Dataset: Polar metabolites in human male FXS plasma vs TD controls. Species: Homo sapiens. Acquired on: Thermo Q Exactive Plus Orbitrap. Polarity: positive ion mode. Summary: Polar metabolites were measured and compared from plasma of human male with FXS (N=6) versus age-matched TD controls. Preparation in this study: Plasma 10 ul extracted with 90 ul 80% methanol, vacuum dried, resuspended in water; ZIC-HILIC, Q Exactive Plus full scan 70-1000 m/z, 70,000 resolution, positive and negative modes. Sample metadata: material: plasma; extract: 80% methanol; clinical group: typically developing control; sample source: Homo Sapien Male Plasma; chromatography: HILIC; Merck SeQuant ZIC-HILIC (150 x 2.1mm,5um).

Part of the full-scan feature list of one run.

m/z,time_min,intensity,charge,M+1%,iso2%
193.133,7.75,9.9e4,-,-,-
253.147,7.75,9.5e4,-,-,-
124.079,7.78,2.9e5,-,-,-
165.102,7.78,2.6e5,-,-,-
110.067,7.78,1.9e5,-,-,-
155.118,7.78,1.5e5,-,-,-
385.003,7.78,1.5e5,-,-,-
156.056,7.78,1.3e5,-,-,-
72.045,7.78,1.2e5,-,-,-
168.149,7.78,1.0e5,-,-,-
164.029,7.78,8.7e4,-,-,-
228.134,7.78,8.4e4,-,-,-
70.066,7.80,5.8e5,-,-,-
138.066,7.80,2.1e5,-,-,-
139.050,7.80,1.9e5,-,-,-
234.054,7.80,1.7e5,-,-,-
98.060,7.80,1.4e5,-,-,-
146.129,7.80,1.3e5,-,-,-
339.373,7.80,1.2e5,-,-,-
183.160,7.80,1.0e5,-,-,-
214.067,7.80,9.8e4,-,-,-
194.032,7.82,3.1e5,-,-,-
182.092,7.82,2.6e5,-,-,-
200.040,7.82,2.0e5,-,-,-
232.040,7.82,1.8e5,-,-,-
166.134,7.82,1.7e5,-,-,-
241.154,7.82,1.3e5,-,-,-
158.117,7.82,1.0e5,-,-,-
169.133,7.82,8.2e4,-,-,-
81.045,7.85,4.5e5,-,-,-
82.053,7.85,4.0e5,-,-,-
231.145,7.85,3.6e5,-,-,-
105.122,7.85,3.0e5,-,-,-
139.086,7.85,2.8e5,-,-,-
202.107,7.85,2.7e5,-,-,-
184.097,7.85,2.7e5,-,-,-
251.054,7.85,2.6e5,-,-,-
183.113,7.85,2.5e5,-,-,-
142.097,7.85,2.4e5,-,-,-
166.086,7.85,2.4e5,-,-,-
161.093,7.85,2.0e5,-,-,-
267.155,7.85,1.9e5,-,-,-
180.138,7.85,1.6e5,-,-,-
113.090,7.85,1.3e5,-,-,-
132.121,7.85,1.3e5,-,-,-
222.112,7.85,1.3e5,-,-,-
223.107,7.85,8.3e4,-,-,-
154.097,7.87,4.8e5,-,-,-
198.087,7.87,4.6e5,-,-,-
212.103,7.87,4.3e5,-,-,-
256.129,7.87,2.5e5,-,-,-
300.118,7.87,2.4e5,-,-,-
152.082,7.87,2.4e5,-,-,-
184.079,7.87,2.2e5,-,-,-
129.139,7.87,2.0e5,-,-,-
168.113,7.87,1.9e5,-,-,-
150.102,7.87,1.7e5,-,-,-
282.108,7.87,1.6e5,-,-,-
212.118,7.87,1.5e5,-,-,-
196.116,7.87,1.5e5,-,-,-
163.086,7.87,1.4e5,-,-,-
200.067,7.87,1.3e5,-,-,-
188.139,7.87,1.2e5,-,-,-
185.165,7.87,1.0e5,-,-,-
116.072,7.87,1.0e5,-,-,-
147.149,7.87,7.2e4,-,-,-
146.165,7.89,5.7e5,-,-,-
158.128,7.89,4.3e5,-,-,-
294.202,7.89,3.4e5,-,-,-
136.087,7.89,3.3e5,-,-,-
110.067,7.89,2.9e5,-,-,-
274.139,7.89,2.3e5,-,-,-
239.160,7.89,1.7e5,-,-,-
367.164,7.89,1.7e5,-,-,-
165.113,7.89,1.5e5,-,-,-
193.154,7.89,1.5e5,-,-,-
381.079,7.89,1.4e5,-,-,-
279.159,7.89,1.3e5,-,-,-
144.138,7.89,1.1e5,-,-,-
158.030,7.89,1.1e5,-,-,-
209.033,7.89,1.0e5,-,-,-
190.097,7.92,5.5e5,-,-,-
148.087,7.92,5.4e5,-,-,-
156.085,7.92,3.8e5,-,-,-
189.113,7.92,2.7e5,-,-,-
179.118,7.92,2.4e5,-,-,-
204.113,7.92,2.0e5,-,-,-
140.082,7.92,1.6e5,-,-,-
222.123,7.92,1.4e5,-,-,-
252.191,7.92,1.4e5,-,-,-
158.040,7.92,1.4e5,-,-,-
179.154,7.92,1.1e5,-,-,-
178.097,7.94,3.8e5,-,-,-
196.108,7.94,1.6e5,-,-,-
194.092,7.94,1.4e5,-,-,-
189.160,7.94,1.1e5,-,-,-
233.063,7.97,3.8e5,-,-,-
231.097,7.97,2.5e5,-,-,-
218.092,7.97,2.2e5,-,-,-
156.097,7.97,2.0e5,-,-,-
227.129,7.97,1.3e5,-,-,-
244.079,7.97,1.1e5,-,-,-
170.129,7.99,4.0e5,-,-,-
343.164,7.99,3.7e5,-,-,-
152.022,7.99,3.2e5,-,-,-
223.165,7.99,2.4e5,-,-,-
122.097,7.99,2.1e5,-,-,-
192.076,7.99,1.7e5,-,-,-
236.103,7.99,1.5e5,-,-,-
184.144,7.99,1.5e5,-,-,-
264.097,7.99,1.4e5,-,-,-
215.139,7.99,1.3e5,-,-,-
124.024,7.99,1.3e5,-,-,-
174.103,7.99,1.2e5,-,-,-
281.029,8.01,4.7e5,-,-,-
200.044,8.01,3.7e5,-,-,-
391.101,8.01,3.3e5,-,-,-
206.025,8.01,3.0e5,-,-,-
358.218,8.01,2.9e5,-,-,-
255.155,8.01,2.5e5,-,-,-
140.002,8.01,2.3e5,-,-,-
181.028,8.01,2.1e5,-,-,-
94.062,8.01,1.6e5,-,-,-
91.054,8.01,1.6e5,-,-,-
161.128,8.01,1.4e5,-,-,-
168.032,8.01,1.1e5,-,-,-
252.077,8.04,4.1e5,-,-,-
165.051,8.04,4.0e5,-,-,-
229.129,8.04,3.3e5,-,-,-
132.070,8.04,3.3e5,-,-,-
268.186,8.04,2.5e5,-,-,-
131.081,8.04,2.1e5,-,-,-
132.085,8.04,2.1e5,-,-,-
172.045,8.04,1.8e5,-,-,-
220.557,8.04,1.7e5,-,-,-
194.077,8.04,1.6e5,-,-,-
213.072,8.04,1.6e5,-,-,-
112.112,8.04,1.5e5,-,-,-
184.073,8.04,1.3e5,-,-,-
186.106,8.04,1.3e5,-,-,-
340.153,8.06,6.4e5,-,-,-
144.113,8.06,6.0e5,-,-,-
107.061,8.06,4.2e5,-,-,-
291.118,8.06,2.7e5,-,-,-
160.060,8.06,2.0e5,-,-,-
216.066,8.06,1.6e5,-,-,-
349.109,8.06,1.6e5,-,-,-
247.106,8.06,1.6e5,-,-,-
175.144,8.06,1.6e5,-,-,-
268.051,8.06,1.4e5,-,-,-
89.079,8.08,5.3e5,-,-,-
190.118,8.08,4.8e5,-,-,-
162.076,8.08,4.5e5,-,-,-
307.113,8.08,4.0e5,-,-,-
345.060,8.08,3.7e5,-,-,-
203.102,8.08,3.3e5,-,-,-
965.267,8.08,2.8e5,-,-,-
348.070,8.08,2.7e5,-,-,-
225.144,8.08,2.6e5,-,-,-
252.048,8.08,2.4e5,-,-,-
180.086,8.08,2.1e5,-,-,-
965.489,8.08,2.1e5,-,-,-
365.086,8.08,1.6e5,-,-,-
198.123,8.08,1.5e5,-,-,-
254.102,8.08,1.3e5,-,-,-
238.176,8.08,1.2e5,-,-,-
127.106,8.08,1.2e5,-,-,-
264.118,8.08,9.8e4,-,-,-
264.191,8.11,3.7e5,-,-,-
144.065,8.11,3.5e5,-,-,-
89.108,8.11,2.9e5,-,-,-
882.146,8.11,2.6e5,-,-,-
986.386,8.11,2.5e5,-,-,-
118.134,8.11,1.8e5,-,-,-
73.085,8.11,1.0e5,-,-,-
279.093,8.11,1.0e5,-,-,-
986.276,8.13,2.3e5,-,-,-
198.097,8.13,1.3e5,-,-,-
787.602,8.13,1.1e5,-,-,-
169.986,8.15,2.9e5,-,-,-
316.055,8.15,1.2e5,-,-,-
125.082,8.15,9.9e4,-,-,-
222.112,8.15,7.7e4,-,-,-
106.106,8.18,4.8e5,-,-,-
979.496,8.18,4.5e5,3,247,-
130.042,8.18,2.5e5,-,-,-
132.149,8.18,2.3e5,-,-,-
881.747,8.18,2.2e5,-,-,-
147.133,8.18,2.1e5,-,-,-
147.020,8.18,1.8e5,-,-,-
149.128,8.18,1.7e5,-,-,-
881.847,8.18,1.7e5,-,-,-
261.087,8.18,1.5e5,-,-,-
315.127,8.18,1.3e5,-,-,-
88.095,8.18,1.3e5,-,-,-
96.064,8.18,1.1e5,-,-,-
203.223,8.18,1.0e5,-,-,-
142.086,8.18,9.3e4,-,-,-
103.087,8.20,6.2e5,-,-,-
185.032,8.20,5.3e5,-,-,-
